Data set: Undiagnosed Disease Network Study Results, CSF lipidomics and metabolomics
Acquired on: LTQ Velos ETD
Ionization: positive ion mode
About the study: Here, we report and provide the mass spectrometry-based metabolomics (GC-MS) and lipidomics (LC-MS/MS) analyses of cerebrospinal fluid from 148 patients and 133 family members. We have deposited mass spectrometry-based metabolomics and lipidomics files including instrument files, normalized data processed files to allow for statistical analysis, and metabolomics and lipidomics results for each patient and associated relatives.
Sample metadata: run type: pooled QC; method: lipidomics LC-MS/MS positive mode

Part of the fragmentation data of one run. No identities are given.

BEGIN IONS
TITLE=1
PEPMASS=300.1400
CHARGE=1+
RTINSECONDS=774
80.9761 3
157.1776 3
214.8330 5
225.2194 5
226.1738 4
240.7506 6
242.0225 4
282.1224 14
283.2299 38
300.1394 100
END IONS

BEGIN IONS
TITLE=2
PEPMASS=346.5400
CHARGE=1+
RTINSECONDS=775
108.1044 48
217.2465 56
243.8474 30
285.9139 33
288.0485 27
289.2557 19
301.9803 41
317.3674 37
328.2418 100
343.9408 20
END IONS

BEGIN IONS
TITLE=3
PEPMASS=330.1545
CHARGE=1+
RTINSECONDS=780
145.1112 29
186.0424 91
207.1255 42
268.3235 43
270.1950 91
272.1338 20
293.9537 32
311.2793 44
312.1792 100
313.1126 24
END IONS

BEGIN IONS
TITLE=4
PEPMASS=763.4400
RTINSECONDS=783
369.1797 3
439.1287 28
440.1339 3
495.1911 71
496.1942 12
579.3810 100
580.3849 26
705.3900 36
706.3928 9
763.4374 41
END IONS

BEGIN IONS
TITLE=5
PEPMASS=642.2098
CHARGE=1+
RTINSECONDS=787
111.9137 7
223.0644 15
237.0795 45
266.9996 9
281.0516 28
285.0085 15
299.0631 6
341.0177 23
355.0703 100
359.0281 7
END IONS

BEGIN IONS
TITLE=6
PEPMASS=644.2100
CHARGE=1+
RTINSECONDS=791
223.0794 9
355.1527 10
357.0414 17
371.1329 13
372.1258 11
373.0562 28
447.1242 19
595.1505 100
609.0768 17
627.4840 19
END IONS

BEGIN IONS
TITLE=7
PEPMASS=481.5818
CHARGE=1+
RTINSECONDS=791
120.0808 10
121.0870 75
163.0755 3
181.1082 100
182.1116 2
END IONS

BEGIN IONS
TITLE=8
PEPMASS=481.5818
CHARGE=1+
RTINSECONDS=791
120.0729 5
121.0477 26
181.0833 100
182.0594 3
449.5244 88
463.4442 3
END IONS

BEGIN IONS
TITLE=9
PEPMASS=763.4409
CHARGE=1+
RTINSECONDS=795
120.9656 5
383.2539 7
402.2390 8
439.1280 10
441.2381 7
495.1911 25
579.3809 45
705.3981 5
716.4647 5
763.4366 100
END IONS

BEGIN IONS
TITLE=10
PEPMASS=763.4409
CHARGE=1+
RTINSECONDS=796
402.1711 6
481.2364 8
482.2064 6
677.9904 4
705.3410 100
716.5984 3
727.3705 2
744.7378 3
745.6752 3
746.5283 2
END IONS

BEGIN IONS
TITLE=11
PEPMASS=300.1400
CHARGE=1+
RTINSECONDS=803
180.1479 10
217.9640 8
240.0043 26
240.8805 18
241.9328 12
243.1731 12
258.2218 7
281.1254 7
282.1598 42
283.2214 100
END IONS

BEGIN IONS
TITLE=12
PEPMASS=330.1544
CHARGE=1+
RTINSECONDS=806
145.1171 14
186.0836 100
187.1583 16
207.2060 28
256.2672 18
271.8713 20
273.0845 13
311.2880 15
312.1674 59
313.1850 57
END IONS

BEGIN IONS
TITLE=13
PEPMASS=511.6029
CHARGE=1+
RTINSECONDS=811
128.9534 100
134.9679 59
142.8450 54
217.0507 54
314.2076 65
453.1881 84
END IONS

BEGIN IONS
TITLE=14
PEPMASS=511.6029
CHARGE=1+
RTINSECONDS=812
329.1945 14
427.0021 19
449.1269 15
451.3177 100
451.9547 14
453.1841 34
453.9927 14
493.3508 55
494.5117 31
502.7080 34
END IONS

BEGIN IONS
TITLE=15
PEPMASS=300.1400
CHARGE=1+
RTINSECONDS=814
158.0454 11
199.1067 14
214.0742 13
240.0938 25
241.0665 19
254.2482 13
255.2285 12
265.2934 38
282.2986 52
283.2239 100
END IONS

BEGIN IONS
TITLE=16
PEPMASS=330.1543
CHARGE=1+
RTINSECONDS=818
145.1475 24
186.0385 100
207.0925 55
257.9942 20
268.3018 83
270.0052 96
270.7974 34
271.9539 42
312.2639 75
313.0348 37
END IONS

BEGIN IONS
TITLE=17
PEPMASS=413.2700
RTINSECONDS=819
109.1414 6
110.1376 3
171.0457 5
189.1127 4
301.1299 100
302.1727 4
353.3305 7
355.1376 4
395.2777 13
396.3770 4
END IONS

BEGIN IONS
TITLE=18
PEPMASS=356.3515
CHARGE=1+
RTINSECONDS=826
100.1002 32
267.9709 3
283.2855 100
END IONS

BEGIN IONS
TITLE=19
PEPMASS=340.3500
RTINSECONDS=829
213.2507 3
227.2444 3
241.2759 4
255.2811 4
269.2829 4
283.3320 4
304.3047 60
305.2963 11
322.3651 100
323.3093 21
END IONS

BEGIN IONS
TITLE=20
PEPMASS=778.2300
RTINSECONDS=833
371.0733 12
373.0292 15
431.1294 16
447.1100 13
503.0950 15
504.1643 12
505.1274 31
521.1280 15
742.3583 22
743.1740 100
END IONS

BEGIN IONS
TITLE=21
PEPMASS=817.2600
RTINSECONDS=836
265.0115 2
282.9698 100
535.4512 28
547.2875 3
557.4548 27
575.5331 5
END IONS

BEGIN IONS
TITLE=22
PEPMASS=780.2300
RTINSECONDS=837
283.0217 15
373.1033 16
442.3228 16
443.2489 19
506.1067 15
507.1072 19
744.2944 23
745.1836 100
762.3862 17
763.4615 14
END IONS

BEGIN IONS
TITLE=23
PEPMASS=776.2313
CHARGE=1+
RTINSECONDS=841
281.0452 19
355.0157 24
371.0955 20
429.0704 23
439.1973 47
445.0869 28
503.0847 54
519.1398 14
741.1372 100
758.6771 19
END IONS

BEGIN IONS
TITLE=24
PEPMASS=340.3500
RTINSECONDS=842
227.2357 3
242.2426 2
255.2673 3
256.2974 3
270.2643 3
303.3351 4
304.2942 14
305.3026 50
322.3149 27
323.2888 100
END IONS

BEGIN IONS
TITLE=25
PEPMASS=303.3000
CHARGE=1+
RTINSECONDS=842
121.1605 47
135.1541 92
149.1340 100
163.1347 69
177.1749 54
205.1533 31
219.2785 35
221.2728 28
233.2195 30
247.2994 47
END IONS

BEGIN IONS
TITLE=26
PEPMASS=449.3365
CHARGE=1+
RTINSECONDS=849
141.1801 24
289.2272 25
290.1870 38
291.1905 39
309.2225 24
389.2388 33
391.0878 24
413.2413 22
431.3824 74
449.3402 100
END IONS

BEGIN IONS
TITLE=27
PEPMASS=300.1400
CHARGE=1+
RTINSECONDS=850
168.1898 36
188.2351 14
199.1454 13
215.1396 14
240.2438 12
240.9530 16
247.0987 10
272.3369 9
282.2319 100
283.1729 89
END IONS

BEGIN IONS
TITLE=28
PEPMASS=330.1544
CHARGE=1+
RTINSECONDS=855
145.0655 30
186.1151 100
207.1607 23
268.2408 37
270.3409 82
271.9714 37
272.8625 10
311.2522 30
312.3723 55
313.2936 41
END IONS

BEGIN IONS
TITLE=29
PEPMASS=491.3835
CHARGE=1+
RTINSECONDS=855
128.9539 8
156.1376 14
164.9205 19
174.1488 100
357.1466 22
371.1616 32
372.1680 10
432.3632 9
435.1258 12
491.3782 56
END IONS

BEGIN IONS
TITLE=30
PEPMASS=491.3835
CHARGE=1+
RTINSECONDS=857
174.1853 94
270.2480 52
431.1915 63
432.1762 54
433.0038 48
435.2766 97
455.1307 64
473.4497 100
474.4764 49
482.9803 81
END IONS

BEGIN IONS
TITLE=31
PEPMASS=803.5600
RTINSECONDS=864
203.1723 5
204.1461 4
219.1025 100
220.1639 80
221.1194 19
562.2593 2
729.6371 7
730.5590 10
785.3164 14
786.4406 73
END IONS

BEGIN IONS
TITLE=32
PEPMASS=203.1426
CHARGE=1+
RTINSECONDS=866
66.9538 2
119.1377 18
143.0831 48
161.1314 84
174.1801 6
175.2004 100
185.2191 50
186.0315 3
187.1322 34
188.2424 14
END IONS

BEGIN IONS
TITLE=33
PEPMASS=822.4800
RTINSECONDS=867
300.1897 11
343.2154 4
386.2061 12
518.2838 26
548.4082 4
603.6788 4
604.3192 100
764.1022 4
766.5165 84
804.9921 4
END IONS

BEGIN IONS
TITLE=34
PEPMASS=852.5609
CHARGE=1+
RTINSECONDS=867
465.4528 15
552.3456 5
634.0750 8
639.4451 19
764.7648 12
765.5133 100
778.5118 6
796.3894 14
808.5515 8
834.3817 45
END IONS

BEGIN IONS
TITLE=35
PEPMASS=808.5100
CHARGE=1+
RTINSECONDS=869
152.0067 7
219.1744 3
241.1565 3
370.1736 13
371.1767 13
372.1794 4
588.3409 3
589.3445 10
590.3472 8
808.5143 100
END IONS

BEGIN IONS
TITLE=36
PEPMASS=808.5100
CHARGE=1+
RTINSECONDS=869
241.1407 9
242.1368 7
370.1586 43
371.1652 43
372.1605 14
588.3681 35
589.3467 100
590.3135 75
END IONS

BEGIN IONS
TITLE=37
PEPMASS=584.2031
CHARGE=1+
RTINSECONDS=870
237.0793 100
238.0798 33
239.0759 53
311.0984 5
312.0980 3
313.0955 6
END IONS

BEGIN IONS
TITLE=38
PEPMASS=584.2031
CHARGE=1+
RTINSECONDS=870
237.0436 17
238.0631 6
239.0487 12
311.1109 2
313.1345 2
371.0821 2
373.0235 4
533.4720 2
535.0729 100
END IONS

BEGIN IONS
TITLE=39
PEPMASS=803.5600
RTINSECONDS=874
203.1426 6
204.1635 4
219.0895 100
220.1419 76
221.1656 15
561.3771 4
729.2910 4
730.3939 14
784.4169 4
786.2675 82
END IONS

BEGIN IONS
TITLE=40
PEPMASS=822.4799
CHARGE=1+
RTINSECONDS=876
386.1298 13
604.2924 100
737.1240 7
763.7982 6
764.6926 22
766.4205 35
786.2499 5
794.5640 20
804.3182 11
805.5554 6
END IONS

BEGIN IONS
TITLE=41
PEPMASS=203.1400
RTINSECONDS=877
101.1334 11
111.1039 9
143.0885 100
145.1591 11
147.1276 12
157.1503 11
159.1182 7
162.0754 36
173.8376 11
198.1635 8
END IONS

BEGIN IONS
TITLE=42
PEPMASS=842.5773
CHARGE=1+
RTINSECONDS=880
533.3568 47
540.8632 41
568.9465 45
779.3164 39
782.9722 55
784.4427 40
815.1099 36
819.0135 100
824.9473 91
825.7295 83
END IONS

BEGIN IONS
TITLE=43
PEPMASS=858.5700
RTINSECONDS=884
758.6693 32
773.3044 36
773.9254 57
798.3697 69
799.3749 100
800.3121 63
814.0271 40
822.4693 86
840.4066 98
841.5539 48
END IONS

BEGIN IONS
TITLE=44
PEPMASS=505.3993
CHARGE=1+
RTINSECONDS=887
120.9663 44
164.9202 33
228.8166 18
229.9087 18
371.1617 35
385.1773 40
385.2729 100
407.2534 42
465.6531 17
493.0674 19
END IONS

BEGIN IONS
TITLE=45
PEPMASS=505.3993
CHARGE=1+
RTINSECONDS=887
407.2471 94
408.3684 27
420.9947 25
445.0355 20
446.0719 25
447.2643 19
469.3554 20
487.3351 62
488.4053 72
496.8600 100
END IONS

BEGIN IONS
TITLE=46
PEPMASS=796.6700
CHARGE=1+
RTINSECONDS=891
182.0324 6
314.1263 12
369.1827 7
370.1891 13
440.1346 48
482.5065 18
496.1971 57
497.1999 4
614.6007 4
670.6631 100
END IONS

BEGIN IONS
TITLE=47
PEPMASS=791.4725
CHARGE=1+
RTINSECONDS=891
120.9658 8
195.0417 21
390.3089 5
402.2385 6
433.2708 100
439.1279 35
495.1906 41
509.2633 5
733.4169 7
791.4633 9
END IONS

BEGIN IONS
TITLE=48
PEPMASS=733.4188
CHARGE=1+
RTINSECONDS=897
433.2228 100
495.1476 15
677.2593 16
END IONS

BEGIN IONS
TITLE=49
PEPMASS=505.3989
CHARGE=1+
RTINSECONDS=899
407.3099 31
408.4383 27
420.6830 57
445.4044 67
446.1101 31
447.3718 39
469.5422 48
487.4523 61
488.3808 84
496.9415 100
END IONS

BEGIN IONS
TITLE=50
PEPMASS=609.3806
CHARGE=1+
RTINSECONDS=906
419.3013 75
469.3082 15
475.2933 100
549.2064 25
551.2151 25
552.1382 13
553.3111 21
573.2126 9
591.4135 32
592.3312 12
END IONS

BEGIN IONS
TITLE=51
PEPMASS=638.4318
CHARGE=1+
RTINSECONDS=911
548.5388 95
552.9729 38
553.9305 17
580.2818 29
581.1531 22
582.1916 100
602.1255 19
620.2139 29
621.3584 16
629.4286 18
END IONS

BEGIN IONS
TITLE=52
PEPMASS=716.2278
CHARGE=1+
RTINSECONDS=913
223.0636 14
237.0793 63
266.9993 18
281.0510 31
285.0093 18
299.0614 12
341.0175 60
355.0699 100
359.0286 22
429.0876 17
END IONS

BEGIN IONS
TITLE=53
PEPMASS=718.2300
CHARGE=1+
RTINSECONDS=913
237.0794 98
238.0797 25
239.0760 31
281.0512 31
341.0172 54
342.0183 30
343.0163 51
355.0696 81
356.0713 40
357.0670 100
END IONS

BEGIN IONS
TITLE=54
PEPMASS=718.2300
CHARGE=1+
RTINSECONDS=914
373.0832 14
429.0953 27
430.0798 21
431.0852 50
445.1713 14
447.1298 36
653.1027 14
668.2260 16
669.1738 100
683.2310 46
END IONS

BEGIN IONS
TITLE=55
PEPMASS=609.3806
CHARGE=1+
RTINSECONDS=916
419.2199 40
470.5071 35
475.4849 37
523.9788 37
524.9131 45
549.2142 100
551.2964 98
573.1260 42
591.3922 97
592.5169 37
END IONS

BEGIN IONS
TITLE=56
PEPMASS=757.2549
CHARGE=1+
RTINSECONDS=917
310.7827 28
457.1960 32
671.9332 74
697.0400 100
698.2885 42
699.1548 52
699.8859 23
721.1509 51
739.2800 48
740.4223 44
END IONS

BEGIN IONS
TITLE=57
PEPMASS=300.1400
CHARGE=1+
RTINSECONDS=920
147.0991 8
195.1880 7
200.0707 11
202.0525 7
240.0420 16
241.0479 10
243.2779 10
245.1997 10
265.1774 9
283.2173 100
END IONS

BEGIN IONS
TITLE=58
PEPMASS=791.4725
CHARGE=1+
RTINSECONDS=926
120.9660 10
313.1214 7
361.2712 3
369.1839 7
419.2535 5
439.1280 33
482.2450 5
495.1908 65
607.4118 100
733.4158 8
END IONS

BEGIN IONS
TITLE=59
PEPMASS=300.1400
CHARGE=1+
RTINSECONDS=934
108.0312 4
168.1634 5
240.0450 5
241.0714 5
243.8477 4
254.3109 3
265.2851 4
282.3091 12
283.2597 19
300.1420 100
END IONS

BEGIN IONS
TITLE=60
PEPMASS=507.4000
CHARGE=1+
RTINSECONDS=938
252.9915 31
283.0537 26
384.4028 84
395.0639 50
422.9684 27
447.4010 50
448.4019 100
471.3533 41
489.4268 89
498.8719 35
END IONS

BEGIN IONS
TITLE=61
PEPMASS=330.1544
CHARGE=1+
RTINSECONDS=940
145.1470 19
186.1657 100
207.1643 49
268.3091 43
270.0206 91
271.0262 20
272.1544 20
311.2249 18
312.3428 54
313.3149 19
END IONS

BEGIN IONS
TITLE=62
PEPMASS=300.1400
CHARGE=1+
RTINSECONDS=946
164.9174 8
168.2014 11
225.1009 9
240.1727 48
242.2765 13
245.1236 10
255.1876 17
263.9682 11
282.3194 53
283.2780 100
END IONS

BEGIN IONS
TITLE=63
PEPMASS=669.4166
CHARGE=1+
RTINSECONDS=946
283.2626 25
313.1186 22
369.1825 95
370.1848 20
499.2396 100
500.2424 29
555.3026 91
556.3063 38
557.2068 49
613.2682 80
END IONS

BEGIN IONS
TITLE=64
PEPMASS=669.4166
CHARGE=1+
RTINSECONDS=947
369.1357 7
557.2463 5
584.0239 8
584.7419 8
606.2985 6
609.3428 6
611.3024 67
613.2800 88
651.2077 14
669.4227 100
END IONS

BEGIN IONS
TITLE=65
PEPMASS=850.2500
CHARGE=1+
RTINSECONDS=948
223.0626 16
266.9995 23
281.0523 30
285.0095 15
341.0195 35
355.0701 100
359.0295 11
362.2723 7
371.0967 8
470.1507 7
END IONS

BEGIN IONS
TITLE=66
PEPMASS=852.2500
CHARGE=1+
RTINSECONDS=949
281.0225 11
355.0255 31
356.0649 16
356.9996 24
371.0421 14
447.1238 11
505.0567 11
815.4221 12
816.5587 36
817.1907 100
END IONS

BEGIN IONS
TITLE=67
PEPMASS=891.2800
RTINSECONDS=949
609.4222 84
631.5497 62
806.1460 79
830.6155 44
831.4308 100
832.5859 69
854.8696 43
855.6053 50
872.7867 70
873.7083 52
END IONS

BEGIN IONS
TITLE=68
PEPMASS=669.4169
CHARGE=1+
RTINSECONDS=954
369.1528 8
556.9984 10
584.8464 6
606.4417 7
609.1841 5
610.6722 7
611.4604 19
613.1847 100
650.5035 7
651.7185 5
END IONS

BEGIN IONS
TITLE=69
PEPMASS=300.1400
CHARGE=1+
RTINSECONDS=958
123.0092 29
206.2645 16
211.1204 17
225.2034 15
240.1921 36
241.0840 40
242.2182 16
243.2875 20
256.1711 19
283.2107 100
END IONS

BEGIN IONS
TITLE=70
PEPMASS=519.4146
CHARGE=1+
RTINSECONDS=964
379.4637 19
433.8896 33
434.9671 33
459.2306 27
461.2167 52
461.9735 23
477.3148 30
501.4375 100
502.3322 42
511.0499 21
END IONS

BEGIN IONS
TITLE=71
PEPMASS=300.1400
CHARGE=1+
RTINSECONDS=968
167.9294 8
171.1765 11
240.1924 20
241.1285 18
242.1308 12
258.2441 26
264.1971 25
282.2035 33
283.2759 100
283.9171 8
END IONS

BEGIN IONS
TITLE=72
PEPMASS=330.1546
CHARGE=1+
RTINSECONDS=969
145.0393 20
186.1299 100
207.1693 38
211.0270 15
268.2589 50
269.2872 23
270.3290 52
311.3608 35
312.3741 59
313.2305 27
END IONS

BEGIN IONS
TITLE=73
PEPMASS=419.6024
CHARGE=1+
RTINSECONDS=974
100.1119 100
119.1290 12
415.8928 2
END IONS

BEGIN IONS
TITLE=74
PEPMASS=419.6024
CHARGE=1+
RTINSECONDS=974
100.1118 100
119.1621 4
149.1088 3
275.2279 8
293.1885 4
401.3467 3
END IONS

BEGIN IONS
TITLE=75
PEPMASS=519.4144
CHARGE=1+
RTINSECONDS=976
434.8504 14
456.5126 11
459.1650 26
460.1144 18
461.1281 20
461.9923 11
483.0560 12
500.5667 10
501.5706 100
510.4514 16
END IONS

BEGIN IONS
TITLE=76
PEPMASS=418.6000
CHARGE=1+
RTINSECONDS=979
100.0897 100
119.1145 5
347.2459 7
END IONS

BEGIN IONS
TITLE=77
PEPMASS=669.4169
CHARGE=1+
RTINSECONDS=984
96.0407 6
225.0175 6
369.1799 14
419.0171 6
499.2390 100
500.2418 29
555.3022 83
556.3053 24
611.3652 16
613.2729 17
END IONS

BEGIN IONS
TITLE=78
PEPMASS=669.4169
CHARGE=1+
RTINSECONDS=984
369.1118 7
584.1988 4
584.9280 4
611.3241 100
611.9345 7
613.3680 42
633.4706 4
651.6874 3
652.5287 3
660.0081 3
END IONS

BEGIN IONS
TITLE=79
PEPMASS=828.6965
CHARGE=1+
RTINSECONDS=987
127.0154 22
128.0217 17
189.0312 6
227.0680 4
228.0743 41
245.0939 19
246.1000 17
402.2150 31
528.5482 100
702.6888 97
END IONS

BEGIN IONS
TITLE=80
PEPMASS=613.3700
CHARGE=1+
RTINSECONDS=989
444.1797 8
445.1832 11
499.2372 6
500.2427 47
501.2455 100
556.3055 6
557.3085 28
613.3727 2
END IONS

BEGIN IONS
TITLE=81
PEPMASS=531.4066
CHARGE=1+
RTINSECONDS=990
111.1402 9
123.0379 2
125.1380 2
167.2054 4
185.2142 4
273.2002 40
291.1455 30
345.1910 100
345.8911 3
513.3330 37
END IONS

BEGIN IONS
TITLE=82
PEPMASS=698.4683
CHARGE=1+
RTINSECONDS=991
311.3191 3
611.3204 100
613.4849 5
616.1641 3
638.2755 5
639.4244 4
640.3392 3
654.3789 2
680.7330 8
681.5123 10
END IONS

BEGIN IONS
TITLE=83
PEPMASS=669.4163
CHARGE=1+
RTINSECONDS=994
391.0047 7
396.9388 7
402.1361 11
429.1392 14
533.3304 8
586.9270 8
611.4404 93
613.2499 100
633.3309 13
651.7296 16
END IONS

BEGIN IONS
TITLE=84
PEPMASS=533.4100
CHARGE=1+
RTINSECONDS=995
273.1864 20
274.2090 25
275.1638 40
292.2100 19
293.1595 30
345.2573 26
346.2528 71
347.2260 100
514.4195 28
515.3942 82
END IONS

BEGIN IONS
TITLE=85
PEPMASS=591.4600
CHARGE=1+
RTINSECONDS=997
309.0940 7
385.1750 11
386.1864 9
387.2727 5
506.1302 5
531.4476 8
532.3799 21
533.2958 44
573.3454 100
574.4738 65
END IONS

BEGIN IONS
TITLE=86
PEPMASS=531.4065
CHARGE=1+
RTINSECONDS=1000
111.0939 9
122.9780 2
125.1487 3
167.1520 4
185.1421 4
273.1290 45
291.1291 29
345.1566 100
513.2820 50
END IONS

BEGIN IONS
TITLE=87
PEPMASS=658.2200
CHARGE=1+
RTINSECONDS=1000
163.0605 7
237.0792 100
238.0798 30
239.0760 39
311.0980 5
312.0983 2
313.0952 5
END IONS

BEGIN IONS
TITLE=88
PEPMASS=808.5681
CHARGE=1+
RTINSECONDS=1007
184.0510 17
537.3532 15
620.6897 5
621.5003 27
648.5690 14
649.5370 57
650.4951 100
666.4758 21
678.5208 6
762.6364 12
END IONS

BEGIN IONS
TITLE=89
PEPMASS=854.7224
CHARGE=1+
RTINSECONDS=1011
195.0416 8
196.0476 14
440.1338 27
495.5121 6
496.1968 45
496.5213 100
615.2074 4
717.2405 4
767.0018 3
796.6743 9
END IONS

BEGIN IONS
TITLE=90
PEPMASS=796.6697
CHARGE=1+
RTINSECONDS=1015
165.0312 2
195.0418 20
196.0479 40
246.1002 2
440.1343 46
441.1386 2
495.5171 6
496.1972 32
496.5222 100
END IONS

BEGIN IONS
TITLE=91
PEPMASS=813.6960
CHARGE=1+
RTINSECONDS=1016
628.7847 3
672.5645 10
728.2116 3
729.1946 7
753.6885 7
754.5722 6
755.4946 6
777.6785 4
795.2435 7
796.6850 100
END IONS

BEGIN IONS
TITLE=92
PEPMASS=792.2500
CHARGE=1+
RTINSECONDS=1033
281.0882 15
429.1487 15
431.1298 20
447.0283 11
503.1392 24
504.0638 15
505.1857 53
741.8193 11
743.1170 100
757.2023 34
END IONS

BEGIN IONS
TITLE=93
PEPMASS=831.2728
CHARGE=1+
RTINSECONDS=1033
183.9321 31
644.5294 25
711.5510 45
763.5861 37
770.5973 39
771.5364 100
772.6588 38
773.6010 35
785.5597 35
813.7332 34
END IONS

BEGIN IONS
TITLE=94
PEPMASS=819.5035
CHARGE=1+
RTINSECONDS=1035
184.0734 9
195.0423 24
321.6648 5
439.1277 25
441.2360 6
461.3022 100
495.1909 44
536.4592 4
758.2298 4
761.4473 5
END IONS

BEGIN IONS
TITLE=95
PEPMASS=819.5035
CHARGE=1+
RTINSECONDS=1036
461.3281 2
761.4417 100
762.1078 2
END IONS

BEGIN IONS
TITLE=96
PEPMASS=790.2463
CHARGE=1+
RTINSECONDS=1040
281.0756 23
371.1261 25
429.1052 39
445.0973 29
503.1131 87
519.1198 26
741.2225 87
755.2133 27
758.6368 100
773.6971 27
END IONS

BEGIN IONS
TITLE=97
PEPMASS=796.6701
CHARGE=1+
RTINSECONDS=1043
182.0323 6
314.1261 14
369.1825 8
370.1888 13
440.1343 49
482.5063 18
496.1968 57
497.1998 4
614.5999 4
670.6627 100
END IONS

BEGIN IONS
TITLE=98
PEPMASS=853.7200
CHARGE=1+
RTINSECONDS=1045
440.1327 31
448.2820 32
449.2849 17
492.3448 15
493.3518 13
496.1965 63
524.2031 11
669.6567 100
757.4796 12
795.6593 12
END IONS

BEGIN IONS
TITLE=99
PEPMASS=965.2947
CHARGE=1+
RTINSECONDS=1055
740.6188 49
846.3832 37
879.5201 70
880.4948 81
896.4059 41
905.2282 52
906.5094 39
907.6392 31
930.9066 33
947.7656 100
END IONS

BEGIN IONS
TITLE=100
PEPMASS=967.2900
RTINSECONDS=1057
633.1229 22
741.5885 15
742.8271 23
823.3666 13
850.5151 42
851.3651 15
882.4427 89
900.9147 16
930.4460 17
949.5527 100
END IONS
